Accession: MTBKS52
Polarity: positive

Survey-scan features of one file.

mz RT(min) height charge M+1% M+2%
144.987 17.80 3.3e2 - - -
490.828 17.81 7.6e2 - - -
494.825 17.81 3.5e2 - - -
445.813 17.81 9.8e1 - - -
462.836 17.81 6.6e1 - - -
184.992 17.82 3.9e2 - - -
149.960 17.82 3.4e2 - - -
151.956 17.82 2.0e2 - - -
303.892 17.82 1.7e2 - - -
115.972 17.82 1.2e2 - - -
488.821 17.82 7.8e1 - - -
102.513 17.82 6.8e1 - - -
458.833 17.82 5.4e1 - - -
117.968 17.82 5.3e1 - - -
422.816 17.82 4.8e1 - - -
103.510 17.82 4.7e1 - - -
421.806 17.83 1.0e2 - - -
182.978 17.83 3.3e2 - - -
243.895 17.83 1.6e2 - - -
284.919 17.83 7.1e1 - - -
165.992 17.83 6.5e1 - - -
158.968 17.84 2.6e2 - - -
270.896 17.84 9.0e1 - - -
153.965 17.84 8.7e1 - - -
142.968 17.84 5.9e1 - - -
137.975 17.84 5.1e1 - - -
201.015 17.85 1.0e2 - - -
282.917 17.87 1.1e2 - - -
213.896 17.88 1.0e2 - - -
241.891 17.89 4.7e2 1 24 -
172.964 17.89 1.2e2 - - -
239.899 17.89 5.8e1 - - -
293.869 17.89 4.9e1 - - -
131.937 17.89 1.1e2 - - -
158.967 17.91 2.9e2 - - -
154.999 17.94 2.3e2 - - -
110.022 17.94 2.3e2 - - -
130.972 17.94 1.9e2 - - -
111.983 17.94 1.1e2 - - -
147.975 17.94 7.4e1 - - -
275.899 17.94 6.3e1 - - -
182.988 17.95 2.5e2 - - -
128.957 17.95 1.6e2 - - -
408.804 17.95 8.7e1 - - -
185.992 17.95 5.6e1 - - -
139.971 17.96 9.1e1 - - -
453.792 17.96 6.9e1 - - -
304.898 17.97 4.7e1 - - -
112.965 17.97 4.6e1 - - -
142.970 18.00 8.6e1 - - -
141.960 18.00 7.5e2 - - -
114.971 18.02 6.9e1 - - -
453.798 18.02 5.1e1 - - -
258.895 18.03 1.8e2 - - -
142.968 18.03 8.8e1 - - -
113.965 18.05 6.3e2 - - -
111.976 18.05 9.4e1 - - -
363.803 18.06 8.6e1 - - -
111.980 18.06 8.1e1 - - -
287.899 18.07 1.4e2 - - -
186.964 18.11 5.2e1 - - -
259.902 18.12 4.7e1 - - -
246.874 18.14 2.0e2 - - -
246.871 18.15 1.9e2 - - -
111.978 18.18 6.5e1 - - -
408.795 18.22 4.6e1 - - -
142.967 18.23 7.0e1 - - -
186.969 18.29 4.6e1 - - -
258.892 18.33 7.4e1 - - -
155.007 18.36 5.7e1 - - -
139.972 18.38 4.9e1 - - -
246.870 18.46 4.7e1 - - -
139.968 18.46 4.6e1 - - -
139.972 18.54 4.5e1 - - -
118.949 18.74 5.5e1 - - -
158.971 18.77 6.2e1 - - -
118.946 18.80 4.9e1 - - -
118.948 18.87 5.7e1 - - -
113.971 19.01 7.0e1 - - -
113.971 19.14 5.6e1 - - -
